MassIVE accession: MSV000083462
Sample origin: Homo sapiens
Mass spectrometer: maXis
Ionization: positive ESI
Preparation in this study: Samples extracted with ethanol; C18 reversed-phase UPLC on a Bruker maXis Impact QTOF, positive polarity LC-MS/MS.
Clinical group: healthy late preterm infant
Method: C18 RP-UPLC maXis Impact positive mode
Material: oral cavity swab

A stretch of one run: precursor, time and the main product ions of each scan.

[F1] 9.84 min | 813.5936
117.092; 88 | 157.105; 62 | 175.135; 87 | 186.126; 50 | 215.147; 34 | 233.177; 48 | 389.252; 77 | 447.296; 84 | 505.339; 71 | 563.380; 69 | 621.421; 100 | 679.466; 70 | 737.508; 62 | 795.550; 60

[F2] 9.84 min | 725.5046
115.078; 5 | 117.092; 8 | 175.133; 7 | 380.252; 7 | 389.258; 6 | 409.271; 9 | 438.287; 12 | 447.296; 8 | 467.310; 6 | 496.336; 8 | 505.337; 6 | 621.419; 7 | 679.470; 6 | 725.501; 100

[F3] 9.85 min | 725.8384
117.092; 11 | 175.133; 6 | 380.250; 6 | 389.253; 5 | 409.271; 9 | 438.292; 7 | 438.795; 5 | 447.295; 8 | 467.313; 7 | 496.332; 5 | 505.337; 7 | 621.421; 5 | 679.464; 5 | 725.839; 100

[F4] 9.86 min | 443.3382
259.038; 8 | 315.099; 8 | 443.338; 100

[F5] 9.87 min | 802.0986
99.081; 37 | 115.077; 38 | 117.092; 100 | 157.122; 41 | 175.134; 84 | 186.125; 35 | 389.254; 78 | 447.297; 98 | 505.338; 71 | 563.380; 67 | 621.423; 84 | 679.465; 68 | 737.508; 42 | 800.550; 45

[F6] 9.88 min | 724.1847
99.081; 63 | 117.092; 63 | 175.135; 100 | 186.124; 76 | 380.251; 73 | 409.273; 76 | 438.294; 74 | 438.797; 61 | 447.295; 92 | 467.310; 72 | 496.337; 93 | 563.377; 96 | 621.417; 78 | 679.456; 81

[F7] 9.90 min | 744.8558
99.080; 6 | 117.091; 6 | 175.135; 7 | 337.107; 7 | 389.254; 10 | 438.296; 6 | 496.333; 8 | 505.332; 6 | 525.360; 7 | 554.371; 7 | 621.417; 7 | 679.461; 8 | 737.505; 8 | 744.851; 100

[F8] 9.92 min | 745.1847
117.094; 6 | 380.253; 8 | 438.293; 7 | 447.299; 6 | 496.341; 7 | 505.331; 6 | 525.355; 8 | 554.375; 8 | 563.377; 7 | 621.424; 6 | 679.468; 8 | 737.505; 6 | 738.504; 6 | 745.185; 100

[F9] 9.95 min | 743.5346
175.137; 60 | 337.105; 60 | 380.248; 74 | 389.256; 75 | 409.271; 88 | 438.290; 84 | 447.297; 74 | 467.315; 100 | 467.812; 56 | 496.334; 65 | 505.337; 72 | 525.358; 82 | 563.380; 84 | 737.508; 95

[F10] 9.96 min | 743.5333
175.135; 61 | 371.242; 57 | 380.247; 53 | 380.752; 57 | 409.270; 69 | 438.290; 88 | 447.295; 80 | 467.309; 56 | 496.336; 73 | 505.345; 54 | 525.357; 100 | 563.376; 55 | 621.421; 62 | 737.507; 68

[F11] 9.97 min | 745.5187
117.092; 11 | 337.104; 8 | 380.250; 8 | 409.272; 11 | 438.289; 13 | 447.297; 8 | 467.315; 12 | 467.810; 8 | 496.334; 10 | 525.352; 8 | 621.420; 9 | 679.463; 8 | 737.506; 9 | 745.520; 100

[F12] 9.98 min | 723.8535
87.043; 39 | 99.081; 53 | 108.087; 37 | 117.092; 100 | 157.124; 33 | 175.131; 57 | 337.105; 35 | 389.248; 39 | 409.270; 37 | 438.285; 44 | 447.297; 34 | 467.309; 45 | 621.422; 36 | 720.496; 62

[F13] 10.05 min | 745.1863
117.091; 7 | 175.135; 6 | 380.250; 7 | 409.268; 9 | 409.769; 6 | 438.292; 9 | 447.297; 7 | 467.311; 9 | 496.335; 6 | 505.340; 6 | 525.354; 6 | 621.418; 5 | 737.507; 6 | 745.186; 100

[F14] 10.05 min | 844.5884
115.076; 2 | 117.092; 5 | 157.106; 2 | 175.132; 3 | 186.126; 4 | 389.255; 4 | 447.296; 6 | 505.337; 5 | 563.382; 5 | 621.418; 5 | 679.471; 3 | 737.501; 3 | 795.548; 3 | 844.588; 100

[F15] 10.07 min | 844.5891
117.091; 3 | 175.136; 3 | 186.125; 5 | 215.145; 3 | 389.254; 5 | 447.294; 6 | 505.339; 6 | 563.381; 6 | 621.423; 6 | 622.425; 2 | 679.464; 6 | 737.502; 5 | 795.551; 2 | 844.588; 100

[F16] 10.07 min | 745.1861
117.092; 5 | 380.250; 5 | 409.270; 7 | 438.290; 9 | 438.794; 5 | 447.297; 7 | 467.315; 7 | 496.333; 7 | 525.352; 6 | 563.378; 5 | 621.424; 6 | 679.461; 5 | 737.504; 8 | 745.186; 100

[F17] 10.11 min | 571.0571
117.092; 6 | 133.087; 4 | 175.071; 5 | 203.094; 9 | 209.034; 4 | 247.046; 4 | 249.063; 6 | 337.108; 8 | 365.149; 6 | 389.256; 5 | 423.187; 4 | 447.289; 5 | 563.383; 9 | 571.056; 100

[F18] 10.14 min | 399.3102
115.965; 14 | 116.971; 4 | 117.961; 4 | 133.975; 6 | 149.988; 3 | 159.972; 3 | 247.930; 4 | 397.301; 3 | 397.337; 3 | 399.310; 100

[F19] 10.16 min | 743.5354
117.091; 72 | 175.133; 72 | 409.271; 87 | 438.290; 65 | 447.296; 91 | 467.313; 100 | 496.332; 63 | 505.335; 73 | 525.353; 67 | 554.372; 60 | 563.379; 60 | 621.422; 72 | 679.464; 61 | 737.505; 70

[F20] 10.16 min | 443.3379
179.070; 3 | 259.035; 5 | 315.103; 10 | 441.323; 5 | 443.337; 100

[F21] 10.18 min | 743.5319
117.091; 68 | 175.134; 66 | 186.124; 54 | 389.252; 78 | 409.271; 99 | 438.292; 91 | 447.295; 100 | 467.312; 82 | 496.333; 97 | 525.356; 79 | 563.381; 58 | 621.422; 69 | 679.466; 60 | 737.504; 85

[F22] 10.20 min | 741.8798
117.092; 59 | 175.133; 69 | 389.254; 82 | 409.270; 79 | 438.289; 80 | 447.297; 81 | 467.311; 100 | 496.335; 81 | 496.833; 65 | 505.337; 61 | 525.357; 78 | 563.382; 56 | 679.461; 62 | 737.508; 73

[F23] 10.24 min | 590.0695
117.092; 3 | 174.071; 5 | 249.065; 3 | 365.141; 3 | 371.239; 3 | 380.245; 3 | 387.244; 3 | 389.253; 5 | 423.188; 3 | 447.297; 4 | 481.229; 3 | 563.376; 5 | 587.547; 3 | 590.070; 100

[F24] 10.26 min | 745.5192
117.092; 8 | 380.250; 9 | 389.254; 9 | 409.271; 11 | 438.291; 15 | 447.292; 8 | 467.314; 12 | 496.334; 12 | 505.334; 9 | 525.354; 9 | 554.375; 8 | 679.464; 10 | 737.507; 10 | 745.520; 100

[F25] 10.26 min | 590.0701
174.073; 5 | 175.134; 2 | 203.093; 2 | 209.030; 3 | 232.116; 5 | 249.062; 4 | 313.199; 3 | 331.212; 3 | 389.252; 3 | 409.269; 3 | 447.297; 5 | 505.334; 5 | 563.377; 4 | 590.070; 100

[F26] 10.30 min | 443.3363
179.069; 3 | 259.041; 3 | 315.099; 6 | 389.175; 5 | 441.325; 5 | 443.338; 100

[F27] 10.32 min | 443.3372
105.034; 3 | 179.068; 6 | 315.099; 3 | 333.110; 3 | 389.173; 11 | 441.320; 5 | 443.337; 100

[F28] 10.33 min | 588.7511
117.094; 31 | 174.076; 30 | 183.080; 30 | 203.095; 40 | 232.115; 32 | 233.113; 35 | 249.064; 65 | 389.252; 80 | 438.289; 34 | 447.297; 58 | 505.340; 41 | 506.339; 28 | 558.024; 100 | 563.381; 32

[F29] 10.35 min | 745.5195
409.271; 9 | 438.292; 14 | 438.794; 9 | 447.295; 11 | 467.314; 12 | 467.817; 8 | 496.330; 10 | 505.339; 10 | 525.354; 11 | 563.381; 8 | 621.421; 9 | 679.467; 9 | 737.507; 9 | 745.518; 100

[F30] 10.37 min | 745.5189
117.092; 9 | 389.253; 7 | 409.269; 14 | 438.292; 14 | 447.293; 9 | 467.310; 9 | 496.333; 10 | 525.352; 8 | 525.859; 7 | 563.382; 8 | 621.423; 8 | 679.463; 9 | 737.505; 9 | 745.518; 100

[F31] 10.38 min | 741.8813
117.091; 100 | 175.135; 85 | 409.269; 77 | 438.792; 57 | 447.295; 100 | 467.312; 95 | 467.815; 59 | 496.332; 58 | 525.354; 65 | 525.856; 57 | 554.379; 61 | 563.376; 57 | 679.461; 62 | 737.504; 84

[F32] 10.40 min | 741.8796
117.092; 65 | 175.133; 59 | 380.249; 72 | 409.271; 96 | 438.292; 100 | 447.296; 61 | 467.313; 86 | 467.814; 65 | 496.332; 92 | 496.833; 59 | 505.336; 72 | 525.356; 81 | 679.462; 59 | 737.508; 66

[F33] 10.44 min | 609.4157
117.092; 2 | 175.135; 3 | 232.116; 3 | 313.206; 3 | 371.242; 4 | 380.248; 2 | 389.253; 5 | 409.280; 4 | 447.299; 4 | 467.816; 3 | 496.336; 4 | 505.335; 5 | 563.384; 6 | 609.418; 100

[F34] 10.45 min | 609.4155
99.083; 2 | 117.089; 3 | 174.074; 2 | 203.093; 3 | 249.064; 3 | 371.238; 2 | 389.253; 4 | 409.267; 3 | 447.295; 7 | 467.314; 4 | 496.337; 2 | 505.333; 4 | 563.382; 4 | 609.416; 100

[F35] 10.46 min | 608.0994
117.093; 45 | 203.092; 48 | 232.116; 30 | 313.199; 36 | 380.244; 32 | 389.252; 76 | 409.265; 31 | 409.772; 28 | 438.293; 33 | 447.297; 100 | 467.316; 35 | 496.332; 30 | 505.337; 50 | 563.378; 38

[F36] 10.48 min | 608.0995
115.076; 43 | 117.092; 68 | 155.079; 44 | 175.133; 45 | 203.095; 35 | 233.176; 38 | 380.250; 49 | 389.253; 100 | 409.266; 61 | 438.289; 49 | 447.296; 99 | 467.316; 61 | 505.336; 78 | 563.379; 91

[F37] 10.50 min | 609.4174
117.091; 4 | 174.072; 2 | 175.135; 2 | 203.095; 3 | 249.065; 2 | 313.199; 3 | 389.253; 4 | 409.268; 2 | 447.294; 5 | 467.311; 3 | 505.342; 4 | 525.356; 2 | 563.383; 5 | 609.417; 100

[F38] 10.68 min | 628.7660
115.076; 3 | 174.073; 3 | 175.136; 3 | 232.113; 3 | 313.201; 3 | 380.250; 3 | 389.251; 6 | 438.288; 6 | 447.292; 8 | 467.309; 3 | 505.337; 5 | 563.383; 6 | 621.416; 3 | 628.765; 100

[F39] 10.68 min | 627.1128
117.091; 10 | 175.133; 5 | 380.249; 7 | 389.255; 12 | 438.291; 9 | 447.294; 12 | 467.310; 7 | 505.339; 10 | 542.012; 9 | 563.380; 8 | 621.419; 12 | 623.036; 13 | 624.037; 100 | 625.041; 11

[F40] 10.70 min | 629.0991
117.092; 4 | 186.124; 3 | 380.247; 4 | 389.253; 4 | 409.270; 5 | 438.287; 3 | 447.294; 6 | 467.314; 3 | 496.332; 3 | 505.334; 6 | 563.377; 5 | 621.421; 6 | 622.422; 2 | 629.099; 100

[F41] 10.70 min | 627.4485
117.092; 12 | 157.104; 11 | 175.135; 13 | 380.249; 12 | 389.253; 21 | 409.269; 17 | 438.291; 14 | 447.296; 22 | 467.310; 12 | 505.340; 24 | 563.374; 18 | 621.423; 21 | 624.036; 100 | 625.039; 23

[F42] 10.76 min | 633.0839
174.072; 16 | 203.089; 9 | 249.065; 9 | 307.105; 10 | 365.147; 8 | 481.228; 10 | 505.332; 10 | 563.379; 8 | 621.420; 10 | 629.101; 9 | 629.433; 69 | 629.767; 100 | 630.100; 38 | 630.432; 14

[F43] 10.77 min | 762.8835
117.092; 69 | 157.105; 46 | 175.135; 86 | 389.253; 50 | 409.275; 72 | 438.290; 50 | 467.313; 100 | 467.814; 52 | 496.333; 63 | 505.335; 61 | 525.350; 57 | 621.420; 52 | 641.435; 54 | 679.463; 64

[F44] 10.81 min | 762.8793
117.092; 100 | 175.135; 64 | 186.126; 54 | 389.253; 54 | 409.269; 58 | 438.292; 66 | 447.296; 61 | 467.311; 72 | 467.816; 48 | 496.337; 81 | 505.337; 62 | 525.355; 60 | 621.423; 65 | 737.504; 53

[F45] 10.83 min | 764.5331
117.092; 9 | 380.251; 7 | 409.268; 9 | 438.290; 8 | 447.295; 8 | 467.314; 10 | 467.812; 7 | 496.332; 15 | 505.336; 10 | 525.359; 10 | 563.380; 8 | 679.466; 9 | 737.499; 9 | 764.532; 100

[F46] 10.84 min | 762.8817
117.091; 90 | 389.255; 53 | 409.271; 68 | 438.291; 74 | 447.296; 78 | 467.308; 83 | 467.821; 55 | 496.334; 100 | 505.338; 58 | 525.355; 71 | 563.382; 55 | 621.420; 73 | 679.465; 82 | 737.499; 82

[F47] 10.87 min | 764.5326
175.132; 8 | 409.272; 11 | 438.289; 9 | 438.793; 10 | 447.295; 10 | 467.310; 13 | 467.814; 8 | 496.333; 15 | 563.377; 7 | 583.399; 7 | 621.421; 9 | 679.457; 10 | 737.507; 9 | 764.531; 100

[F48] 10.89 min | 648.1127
117.091; 7 | 175.134; 6 | 337.106; 39 | 338.108; 5 | 389.254; 7 | 409.270; 5 | 438.289; 7 | 447.293; 6 | 496.834; 4 | 505.337; 6 | 525.349; 4 | 563.377; 6 | 621.425; 5 | 648.111; 100

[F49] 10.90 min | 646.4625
233.175; 21 | 337.107; 100 | 351.231; 20 | 389.255; 40 | 409.269; 32 | 438.290; 30 | 438.794; 27 | 447.298; 55 | 467.817; 21 | 496.334; 29 | 505.337; 49 | 525.351; 23 | 563.378; 28 | 621.424; 36

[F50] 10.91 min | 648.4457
337.107; 33 | 338.111; 7 | 380.246; 5 | 389.256; 6 | 438.293; 5 | 447.294; 6 | 467.312; 5 | 467.816; 3 | 496.330; 4 | 505.338; 7 | 525.350; 3 | 563.378; 6 | 621.422; 6 | 648.447; 100

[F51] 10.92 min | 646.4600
117.092; 39 | 337.106; 100 | 380.248; 50 | 389.253; 85 | 409.267; 65 | 409.771; 39 | 438.292; 85 | 438.790; 40 | 447.297; 88 | 467.313; 68 | 505.338; 89 | 525.353; 41 | 563.376; 64 | 621.423; 92

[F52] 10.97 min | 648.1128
117.092; 5 | 337.107; 13 | 380.253; 3 | 389.253; 6 | 409.268; 5 | 438.291; 5 | 447.295; 7 | 467.313; 4 | 467.815; 4 | 496.333; 4 | 505.337; 6 | 563.378; 5 | 621.421; 6 | 648.111; 100

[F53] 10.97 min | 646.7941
117.092; 44 | 175.133; 30 | 337.108; 100 | 380.248; 32 | 389.254; 80 | 409.269; 62 | 438.291; 59 | 447.295; 79 | 467.312; 37 | 496.333; 34 | 505.338; 68 | 563.379; 70 | 621.419; 55 | 622.423; 31

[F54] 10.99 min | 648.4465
117.092; 4 | 186.125; 3 | 337.106; 14 | 380.250; 4 | 389.255; 6 | 409.269; 6 | 438.292; 4 | 447.294; 7 | 467.315; 4 | 496.332; 4 | 505.337; 6 | 563.377; 6 | 621.421; 6 | 648.446; 100

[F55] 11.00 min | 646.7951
117.092; 64 | 175.133; 46 | 337.105; 83 | 380.248; 54 | 389.254; 67 | 409.269; 71 | 438.289; 64 | 438.792; 36 | 447.295; 100 | 467.312; 62 | 496.332; 36 | 505.335; 77 | 563.378; 92 | 621.422; 80

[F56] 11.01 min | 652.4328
203.093; 9 | 249.065; 9 | 261.135; 7 | 307.108; 7 | 337.107; 94 | 338.111; 16 | 365.149; 6 | 563.378; 8 | 621.416; 9 | 648.447; 19 | 648.781; 81 | 649.115; 100 | 649.450; 49 | 649.785; 19

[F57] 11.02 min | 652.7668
174.073; 12 | 209.033; 7 | 232.116; 6 | 249.063; 9 | 307.108; 9 | 337.106; 100 | 338.109; 18 | 365.144; 7 | 505.334; 8 | 563.377; 7 | 621.423; 6 | 649.115; 24 | 649.449; 34 | 649.783; 10

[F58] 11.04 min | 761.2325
99.080; 53 | 115.076; 50 | 117.091; 79 | 175.134; 49 | 389.253; 68 | 409.266; 55 | 409.771; 49 | 438.294; 88 | 447.297; 88 | 467.311; 100 | 496.334; 77 | 554.379; 61 | 621.417; 71 | 737.504; 81

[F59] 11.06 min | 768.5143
174.072; 5 | 204.089; 5 | 249.055; 4 | 365.143; 5 | 597.319; 5 | 679.465; 8 | 737.501; 5 | 764.185; 5 | 764.530; 29 | 764.868; 100 | 765.203; 69 | 765.468; 6 | 765.537; 23 | 765.874; 9

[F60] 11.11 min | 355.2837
115.965; 6 | 355.285; 100

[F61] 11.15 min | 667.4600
233.176; 5 | 261.136; 4 | 380.247; 6 | 409.271; 6 | 438.296; 9 | 447.298; 8 | 467.319; 5 | 496.334; 7 | 496.836; 4 | 505.338; 7 | 525.350; 6 | 563.385; 7 | 621.430; 5 | 667.461; 100

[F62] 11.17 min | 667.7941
117.092; 4 | 175.133; 4 | 380.251; 5 | 389.255; 6 | 409.266; 5 | 438.291; 6 | 438.792; 4 | 447.296; 6 | 496.331; 4 | 505.335; 6 | 525.359; 4 | 563.375; 6 | 621.424; 6 | 667.794; 100

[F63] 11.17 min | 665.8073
117.092; 44 | 175.133; 50 | 186.126; 64 | 233.175; 41 | 380.250; 77 | 389.253; 68 | 409.273; 57 | 438.292; 99 | 447.297; 100 | 467.310; 71 | 496.331; 59 | 505.339; 78 | 563.381; 78 | 621.419; 65

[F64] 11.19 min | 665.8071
117.092; 59 | 175.134; 64 | 186.125; 39 | 380.249; 56 | 389.254; 73 | 409.268; 88 | 438.290; 71 | 447.293; 100 | 448.302; 39 | 467.312; 64 | 496.334; 68 | 505.340; 74 | 563.383; 74 | 621.420; 80

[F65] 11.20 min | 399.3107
115.965; 14 | 116.972; 8 | 117.959; 5 | 133.974; 8 | 149.987; 4 | 247.935; 3 | 337.996; 3 | 397.297; 3 | 399.311; 100

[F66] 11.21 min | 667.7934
117.092; 6 | 351.227; 3 | 380.247; 5 | 389.251; 5 | 409.268; 5 | 438.288; 7 | 447.295; 9 | 467.313; 6 | 496.332; 4 | 505.337; 6 | 525.352; 4 | 563.380; 4 | 621.425; 7 | 667.793; 100

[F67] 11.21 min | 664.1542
117.092; 67 | 175.135; 35 | 186.126; 48 | 380.249; 70 | 389.250; 53 | 409.271; 70 | 438.288; 71 | 447.296; 100 | 467.313; 58 | 496.333; 51 | 505.339; 80 | 525.352; 50 | 563.382; 71 | 621.424; 67

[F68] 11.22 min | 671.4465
203.095; 3 | 249.065; 3 | 365.147; 3 | 505.331; 3 | 563.373; 2 | 597.319; 2 | 621.423; 4 | 667.457; 7 | 667.793; 85 | 668.129; 100 | 668.463; 74 | 668.798; 23 | 669.131; 5 | 669.463; 4

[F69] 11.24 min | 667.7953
380.249; 4 | 389.254; 5 | 409.270; 5 | 438.290; 4 | 438.794; 3 | 447.294; 8 | 467.311; 4 | 467.814; 3 | 496.330; 4 | 505.339; 6 | 525.357; 3 | 563.377; 6 | 621.419; 6 | 667.795; 100

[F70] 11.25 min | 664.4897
117.092; 50 | 186.126; 47 | 351.228; 41 | 380.246; 50 | 389.251; 57 | 409.271; 57 | 438.291; 60 | 447.296; 100 | 467.311; 46 | 467.813; 43 | 496.334; 47 | 505.337; 75 | 563.378; 72 | 621.420; 73

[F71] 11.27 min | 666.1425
117.091; 78 | 175.132; 49 | 380.248; 57 | 389.254; 88 | 409.269; 70 | 438.291; 65 | 438.791; 49 | 447.295; 100 | 467.314; 51 | 467.817; 47 | 505.336; 65 | 525.351; 49 | 563.380; 68 | 621.423; 77

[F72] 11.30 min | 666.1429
117.092; 73 | 175.135; 60 | 371.244; 46 | 380.247; 56 | 389.253; 95 | 409.270; 77 | 438.290; 90 | 438.790; 50 | 447.294; 85 | 467.311; 69 | 496.332; 62 | 505.339; 100 | 563.378; 91 | 621.421; 94

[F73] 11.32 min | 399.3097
115.964; 18 | 116.973; 11 | 117.959; 4 | 133.974; 4 | 147.119; 3 | 149.986; 4 | 248.072; 5 | 264.103; 5 | 266.097; 2 | 324.654; 6 | 328.038; 3 | 352.682; 14 | 353.184; 5 | 399.310; 100

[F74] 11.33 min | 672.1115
174.074; 9 | 290.156; 9 | 307.108; 9 | 365.148; 8 | 423.188; 8 | 563.377; 7 | 621.424; 9 | 667.796; 11 | 668.129; 26 | 668.461; 100 | 668.797; 78 | 669.138; 32 | 669.473; 7 | 672.119; 9

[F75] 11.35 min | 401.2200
115.964; 15 | 116.972; 7 | 117.961; 8 | 133.976; 10 | 247.936; 4 | 248.073; 7 | 264.103; 6 | 266.097; 5 | 347.987; 4 | 352.681; 16 | 353.186; 6 | 353.681; 12 | 393.972; 5 | 399.310; 100

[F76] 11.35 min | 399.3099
115.964; 16 | 117.962; 4 | 131.003; 3 | 133.975; 6 | 147.119; 4 | 149.985; 4 | 248.069; 4 | 264.103; 4 | 266.100; 3 | 344.668; 3 | 352.680; 8 | 353.180; 4 | 353.676; 5 | 399.309; 100

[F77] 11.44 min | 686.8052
175.133; 5 | 233.177; 5 | 380.247; 5 | 389.252; 5 | 409.270; 8 | 438.285; 6 | 447.297; 14 | 467.310; 5 | 496.330; 6 | 525.353; 5 | 554.374; 5 | 621.424; 7 | 679.462; 6 | 686.805; 100

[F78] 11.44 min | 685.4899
117.091; 38 | 175.134; 66 | 371.240; 40 | 380.248; 73 | 389.256; 61 | 409.267; 47 | 438.294; 66 | 447.295; 99 | 467.315; 71 | 505.338; 100 | 563.380; 74 | 621.419; 67 | 679.459; 55 | 680.471; 51

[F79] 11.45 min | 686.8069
117.091; 4 | 380.247; 4 | 389.253; 6 | 409.269; 8 | 409.768; 5 | 438.292; 5 | 447.293; 5 | 467.312; 4 | 496.331; 4 | 505.336; 7 | 563.377; 6 | 621.422; 9 | 679.461; 6 | 686.808; 100

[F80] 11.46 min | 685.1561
117.091; 52 | 175.133; 74 | 380.248; 54 | 389.253; 74 | 409.272; 77 | 438.294; 68 | 447.292; 79 | 467.311; 100 | 496.335; 62 | 505.339; 74 | 525.354; 62 | 563.379; 49 | 621.423; 67 | 679.465; 86

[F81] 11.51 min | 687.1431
117.090; 3 | 175.132; 3 | 380.250; 5 | 389.252; 6 | 409.270; 6 | 438.290; 6 | 447.293; 6 | 467.311; 4 | 496.334; 3 | 505.337; 4 | 563.378; 4 | 621.417; 5 | 679.463; 6 | 687.141; 100

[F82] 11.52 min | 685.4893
117.092; 81 | 175.134; 54 | 186.125; 78 | 380.249; 51 | 389.254; 71 | 409.269; 64 | 438.289; 58 | 447.294; 100 | 467.311; 85 | 496.331; 71 | 505.336; 76 | 563.381; 53 | 621.418; 68 | 679.463; 74

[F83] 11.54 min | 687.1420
117.091; 5 | 380.251; 3 | 389.254; 5 | 409.269; 4 | 438.291; 5 | 447.292; 5 | 467.308; 4 | 496.331; 3 | 505.335; 5 | 525.353; 4 | 563.375; 6 | 621.419; 6 | 679.466; 6 | 687.140; 100

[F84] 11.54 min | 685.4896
117.091; 46 | 186.125; 47 | 313.198; 45 | 380.248; 46 | 389.251; 80 | 409.270; 73 | 438.290; 74 | 447.293; 100 | 467.310; 76 | 496.330; 54 | 505.336; 87 | 563.379; 51 | 621.421; 71 | 679.466; 70

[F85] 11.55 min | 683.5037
117.092; 58 | 380.250; 72 | 389.252; 64 | 409.269; 82 | 409.773; 52 | 438.291; 75 | 438.793; 72 | 447.295; 100 | 467.312; 66 | 496.332; 58 | 505.335; 65 | 563.380; 89 | 621.422; 62 | 679.464; 92

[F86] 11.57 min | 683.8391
117.092; 60 | 380.245; 58 | 389.251; 70 | 409.267; 85 | 438.290; 95 | 447.294; 98 | 467.317; 67 | 467.813; 50 | 496.334; 84 | 505.336; 77 | 525.352; 64 | 563.378; 100 | 621.422; 89 | 679.464; 96

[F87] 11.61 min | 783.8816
99.081; 6 | 233.173; 7 | 389.251; 6 | 409.271; 6 | 438.291; 9 | 438.790; 7 | 447.292; 7 | 467.310; 11 | 467.815; 7 | 496.331; 9 | 525.350; 8 | 563.380; 6 | 737.501; 10 | 783.880; 100

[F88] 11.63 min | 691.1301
203.092; 3 | 365.148; 2 | 621.421; 3 | 679.462; 3 | 686.801; 3 | 687.143; 13 | 687.292; 2 | 687.476; 100 | 687.722; 3 | 687.811; 84 | 688.144; 40 | 688.473; 14 | 688.822; 6 | 689.157; 2

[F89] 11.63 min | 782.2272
117.091; 80 | 233.174; 60 | 409.772; 60 | 438.290; 98 | 447.301; 75 | 467.307; 88 | 467.811; 63 | 496.332; 100 | 496.838; 72 | 525.356; 90 | 554.372; 61 | 583.408; 63 | 679.462; 60 | 737.506; 78

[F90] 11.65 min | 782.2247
99.082; 65 | 409.262; 65 | 438.287; 100 | 438.785; 61 | 447.293; 78 | 467.306; 77 | 467.812; 56 | 496.830; 53 | 505.333; 78 | 525.362; 100 | 554.376; 89 | 583.385; 55 | 621.431; 61 | 679.465; 56

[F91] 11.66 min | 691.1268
249.060; 2 | 365.139; 4 | 423.187; 2 | 563.378; 2 | 679.465; 2 | 686.808; 3 | 687.145; 12 | 687.476; 100 | 687.809; 69 | 688.145; 40 | 688.474; 12 | 688.820; 4
